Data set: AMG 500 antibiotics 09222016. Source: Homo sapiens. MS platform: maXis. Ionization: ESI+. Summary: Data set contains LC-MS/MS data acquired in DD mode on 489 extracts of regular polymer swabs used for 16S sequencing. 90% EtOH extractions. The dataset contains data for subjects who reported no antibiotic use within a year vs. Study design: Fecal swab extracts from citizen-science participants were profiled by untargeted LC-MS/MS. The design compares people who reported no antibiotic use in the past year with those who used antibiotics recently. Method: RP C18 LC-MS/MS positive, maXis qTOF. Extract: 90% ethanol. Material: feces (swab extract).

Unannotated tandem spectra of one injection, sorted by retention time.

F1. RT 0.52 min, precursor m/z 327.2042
[87.0452, 7] / [89.0596, 85] /
[107.0682, 4] / [133.0871, 100] /
[134.0898, 8] / [177.1131, 30] /
[221.1431, 6] / [239.1551, 5] /
[263.9048, 4] / [283.1765, 6] /
[327.2016, 32]

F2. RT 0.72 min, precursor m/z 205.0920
[126.0433, 23] / [136.9506, 6] /
[143.0000, 8] / [147.0799, 12] /
[161.0644, 45] / [163.0272, 9] /
[178.1175, 5] / [180.9523, 8] /
[181.0345, 11] / [181.9527, 7] /
[188.0728, 17] / [189.0723, 9] /
[205.0904, 100]

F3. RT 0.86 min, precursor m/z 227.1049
[100.9889, 5] / [106.0333, 8] /
[135.9949, 5] / [145.0163, 16] /
[148.0615, 10] / [153.9372, 8] /
[163.0299, 6] / [174.9919, 5] /
[176.9761, 8] / [181.0387, 12] /
[181.9526, 8] / [184.9589, 7] /
[189.0415, 6] / [202.1311, 8] /
[207.0539, 11] / [209.1190, 5] /
[225.0679, 5] / [227.1055, 100]

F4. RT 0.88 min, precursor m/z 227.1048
[109.0986, 6] / [116.9724, 13] /
[118.9433, 9] / [126.9571, 7] /
[128.9348, 7] / [146.9437, 8] /
[161.0626, 6] / [163.0164, 6] /
[163.9336, 5] / [180.1016, 6] /
[181.9483, 9] / [184.9644, 8] /
[184.9956, 8] / [204.9628, 9] /
[204.9995, 11] / [207.0556, 13] /
[225.0690, 6] / [227.1050, 100]

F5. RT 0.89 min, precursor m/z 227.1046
[75.9458, 4] / [126.0428, 11] /
[131.9717, 4] / [133.9696, 4] /
[135.9405, 4] / [139.0479, 4] /
[161.0688, 5] / [161.9712, 4] /
[163.9592, 3] / [179.9350, 4] /
[181.0412, 4] / [190.0605, 3] /
[202.9689, 8] / [203.7611, 6] /
[204.9603, 6] / [207.0574, 7] /
[225.0592, 9] / [227.1055, 100]

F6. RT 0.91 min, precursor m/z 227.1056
[116.9677, 5] / [127.9774, 6] /
[128.9516, 7] / [135.0485, 6] /
[145.9301, 9] / [147.0480, 6] /
[154.9638, 5] / [159.9693, 6] /
[161.0658, 11] / [174.0717, 8] /
[181.9512, 7] / [182.0707, 5] /
[183.0780, 5] / [186.9597, 6] /
[198.9795, 6] / [207.0525, 12] /
[213.0764, 7] / [227.1067, 100]

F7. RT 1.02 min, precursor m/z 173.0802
[126.1018, 12] / [129.0935, 11] /
[130.9322, 10] / [131.9311, 19] /
[142.9662, 17] / [142.9879, 18] /
[143.9613, 10] / [148.9794, 10] /
[149.9414, 24] / [150.0123, 5] /
[153.9578, 14] / [173.0790, 100]

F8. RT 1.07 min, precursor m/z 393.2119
[81.0668, 4] / [134.9733, 5] /
[168.0271, 5] / [177.9311, 4] /
[186.9380, 5] / [216.0588, 6] /
[243.1240, 5] / [255.9344, 5] /
[268.0037, 7] / [314.1330, 9] /
[319.0708, 5] / [347.1927, 6] /
[348.1904, 8] / [352.2010, 7] /
[376.9792, 6] / [391.1571, 6] /
[391.1942, 37] / [393.2114, 100]

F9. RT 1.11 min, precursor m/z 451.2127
[133.9695, 3] / [176.9374, 3] /
[231.1101, 3] / [244.8888, 4] /
[287.8125, 3] / [289.9806, 3] /
[341.2339, 3] / [351.7878, 3] /
[359.2530, 5] / [374.6884, 3] /
[391.1522, 3] / [391.1935, 4] /
[393.2103, 18] / [394.2106, 5] /
[403.1432, 3] / [405.9209, 3] /
[449.2454, 3] / [451.2137, 100]

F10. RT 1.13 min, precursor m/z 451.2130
[87.0357, 4] / [115.0550, 5] /
[156.0851, 6] / [181.0336, 6] /
[201.0230, 5] / [207.0574, 4] /
[226.0673, 4] / [239.0936, 6] /
[247.1183, 4] / [259.0309, 5] /
[331.2243, 5] / [359.2462, 6] /
[389.8056, 5] / [393.2063, 12] /
[394.2101, 8] / [408.3363, 6] /
[449.2430, 11] / [451.2117, 100]

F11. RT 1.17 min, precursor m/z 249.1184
[126.0360, 4] / [144.9573, 8] /
[161.0637, 15] / [167.0542, 7] /
[173.0851, 7] / [181.0389, 8] /
[207.0446, 10] / [207.9857, 6] /
[216.9587, 7] / [227.0934, 12] /
[232.0558, 5] / [233.0666, 18] /
[243.0471, 7] / [249.1181, 100]

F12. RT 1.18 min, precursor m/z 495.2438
[95.0855, 2] / [206.8002, 3] /
[271.0610, 2] / [272.9528, 2] /
[291.1193, 3] / [306.8833, 2] /
[328.9820, 2] / [347.0733, 2] /
[393.2185, 2] / [397.8360, 2] /
[437.2421, 13] / [438.2342, 7] /
[439.8349, 2] / [451.2090, 2] /
[459.2967, 2] / [479.2413, 4] /
[493.2308, 5] / [495.2415, 100]

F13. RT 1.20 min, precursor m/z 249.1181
[139.0500, 10] / [147.0442, 15] /
[153.0254, 12] / [163.0267, 17] /
[164.0273, 11] / [165.0050, 7] /
[169.0170, 11] / [181.0388, 18] /
[188.0179, 5] / [189.0382, 7] /
[193.0350, 11] / [195.0242, 10] /
[196.0725, 12] / [205.0786, 11] /
[219.0858, 13] / [233.0636, 10] /
[249.1180, 100]

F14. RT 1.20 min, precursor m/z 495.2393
[91.0216, 2] / [93.0677, 2] /
[104.0393, 2] / [156.9279, 2] /
[159.0358, 3] / [239.1064, 3] /
[247.0476, 2] / [264.9341, 2] /
[324.8900, 2] / [363.1664, 4] /
[437.2387, 12] / [438.2389, 5] /
[448.2423, 2] / [449.7852, 2] /
[479.2546, 3] / [493.1291, 2] /
[493.2076, 2] / [495.2381, 100]

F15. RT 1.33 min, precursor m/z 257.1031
[137.0415, 59] / [147.0378, 72] /
[152.0607, 59] / [159.0474, 49] /
[161.0649, 100] / [171.0182, 56] /
[180.0122, 49] / [181.0567, 49] /
[187.0338, 52] / [191.9927, 56] /
[205.0145, 62] / [222.1851, 56] /
[227.1024, 55] / [230.0439, 55] /
[239.1481, 52] / [240.1937, 75] /
[246.8293, 52] / [248.1129, 59]

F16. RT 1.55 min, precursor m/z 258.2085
[79.0531, 6] / [89.0530, 9] /
[123.0793, 7] / [135.0849, 14] /
[138.0312, 7] / [147.1057, 9] /
[168.1452, 10] / [171.0316, 7] /
[179.0042, 10] / [180.0003, 7] /
[182.0606, 16] / [185.0233, 8] /
[204.0707, 10] / [222.1847, 9] /
[240.1986, 46] / [241.1995, 12] /
[249.0518, 10] / [258.2062, 100]

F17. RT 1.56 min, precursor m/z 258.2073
[97.0647, 12] / [103.0799, 14] /
[136.9511, 19] / [176.1428, 10] /
[179.0028, 8] / [189.0338, 9] /
[222.1848, 12] / [222.7632, 17] /
[228.1931, 13] / [228.9379, 6] /
[234.9525, 10] / [235.1070, 7] /
[240.1983, 48] / [252.9594, 11] /
[258.2106, 100]

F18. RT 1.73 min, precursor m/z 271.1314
[91.9535, 19] / [118.9865, 16] /
[119.0057, 19] / [133.0352, 15] /
[143.0044, 9] / [160.0557, 17] /
[163.0291, 58] / [181.0376, 10] /
[182.0018, 17] / [189.0435, 14] /
[204.9490, 8] / [210.9169, 12] /
[213.1624, 14] / [227.0706, 15] /
[249.1250, 15] / [251.0876, 29] /
[264.9113, 12] / [271.1331, 100]

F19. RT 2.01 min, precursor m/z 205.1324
[97.9709, 8] / [104.9512, 5] /
[158.0724, 8] / [163.0178, 5] /
[163.9372, 8] / [178.1222, 36] /
[182.9730, 5] / [185.9843, 8] /
[186.9526, 3] / [196.1379, 11] /
[205.1334, 100]

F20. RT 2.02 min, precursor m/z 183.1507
[83.0474, 5] / [85.0659, 14] /
[97.9695, 37] / [112.9688, 6] /
[113.9641, 52] / [115.9803, 14] /
[131.9748, 56] / [133.9910, 4] /
[137.0607, 4] / [141.9584, 46] /
[153.9504, 5] / [156.1398, 100] /
[158.9656, 6] / [159.9706, 83] /
[160.9753, 5] / [173.9856, 7] /
[177.9818, 27] / [183.1496, 39]

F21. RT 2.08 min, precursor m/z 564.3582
[89.0579, 72] / [133.0853, 79] /
[145.0593, 24] / [150.9797, 25] /
[177.1105, 72] / [221.1514, 38] /
[279.1439, 42] / [320.1612, 22] /
[368.1989, 26] / [411.7082, 22] /
[415.2466, 46] / [419.2279, 25] /
[455.8072, 27] / [456.3497, 23] /
[466.7630, 22] / [547.3355, 100] /
[548.3381, 27] / [564.3660, 75]

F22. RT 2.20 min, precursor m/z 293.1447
[89.0565, 6] / [100.9894, 5] /
[143.0000, 5] / [145.0130, 6] /
[155.0234, 4] / [163.0267, 15] /
[178.8784, 5] / [181.0119, 4] /
[181.0397, 15] / [189.0446, 4] /
[207.0556, 35] / [218.0228, 5] /
[233.0697, 5] / [234.0119, 8] /
[239.1678, 5] / [250.9749, 4] /
[251.0854, 5] / [293.1453, 100]

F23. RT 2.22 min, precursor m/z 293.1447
[89.0598, 7] / [118.0525, 5] /
[126.0441, 4] / [161.0635, 6] /
[163.0315, 10] / [174.0748, 8] /
[181.0378, 10] / [183.0784, 3] /
[184.0268, 5] / [207.0556, 17] /
[221.0704, 3] / [225.0645, 15] /
[227.1035, 10] / [233.0698, 6] /
[251.0772, 11] / [253.0935, 4] /
[277.0938, 6] / [293.1428, 100]

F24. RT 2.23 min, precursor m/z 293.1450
[89.0585, 3] / [100.0298, 2] /
[119.0029, 3] / [137.0098, 3] /
[145.0127, 3] / [161.0665, 7] /
[162.0691, 3] / [163.0291, 7] /
[174.0664, 3] / [177.1124, 3] /
[181.0374, 7] / [189.0472, 6] /
[207.0523, 12] / [233.0674, 4] /
[251.0789, 12] / [271.1326, 4] /
[277.0935, 3] / [293.1449, 100]

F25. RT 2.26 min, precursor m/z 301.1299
[116.9647, 17] / [126.0335, 18] /
[133.0872, 30] / [147.0378, 100] /
[160.0452, 48] / [160.9881, 22] /
[178.9996, 26] / [181.0618, 18] /
[182.0607, 78] / [203.0787, 29] /
[204.0710, 69] / [205.0166, 21] /
[235.0915, 50] / [249.1172, 20] /
[257.1024, 24] / [263.0533, 18] /
[271.1348, 20] / [301.1282, 60]

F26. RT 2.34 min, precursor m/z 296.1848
[80.0542, 30] / [87.0407, 4] /
[89.0597, 100] / [95.0469, 5] /
[102.0691, 35] / [103.0411, 6] /
[107.0773, 9] / [115.0744, 4] /
[124.0803, 19] / [133.0380, 5] /
[133.0856, 71] / [141.9579, 5] /
[151.0928, 10] / [155.0972, 5] /
[159.1178, 4] / [164.1030, 13] /
[177.1188, 11] / [219.1253, 5]

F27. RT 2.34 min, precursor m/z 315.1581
[89.0582, 15] / [133.0858, 6] /
[144.0762, 8] / [145.0204, 4] /
[145.1059, 3] / [161.0634, 8] /
[163.0310, 10] / [166.0884, 4] /
[174.0735, 8] / [181.0353, 7] /
[207.0554, 14] / [218.1018, 8] /
[225.0645, 5] / [233.0706, 5] /
[251.0810, 20] / [277.0965, 13] /
[278.0991, 4] / [315.1584, 100]

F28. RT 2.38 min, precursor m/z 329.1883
[89.0594, 100] / [90.0625, 11] /
[107.0702, 4] / [133.0869, 40] /
[134.0888, 5] / [144.0777, 35] /
[155.0989, 5] / [166.0907, 18] /
[173.0714, 4] / [175.0939, 3] /
[177.1134, 30] / [178.1182, 4] /
[188.0982, 6] / [210.1169, 3] /
[221.1372, 4] / [283.1773, 8]

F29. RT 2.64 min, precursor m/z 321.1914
[85.0641, 8] / [87.0435, 5] /
[93.0694, 5] / [95.0824, 4] /
[97.0999, 13] / [99.0440, 9] /
[125.0981, 11] / [135.0790, 5] /
[151.0975, 7] / [181.1180, 4] /
[189.1127, 12] / [197.1199, 7] /
[215.1284, 100] / [216.1330, 6] /
[273.1456, 5] / [291.1648, 5] /
[303.1846, 50] / [304.1826, 8]

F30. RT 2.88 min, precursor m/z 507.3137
[80.0537, 13] / [87.0430, 28] /
[89.0581, 21] / [102.0662, 8] /
[103.0373, 7] / [119.0793, 6] /
[124.0823, 9] / [133.0869, 35] /
[155.1034, 7] / [177.1125, 5] /
[187.1497, 6] / [199.1322, 100] /
[200.1353, 7] / [229.1446, 19] /
[504.2454, 10] / [504.2892, 10] /
[505.2514, 9] / [505.2975, 11]
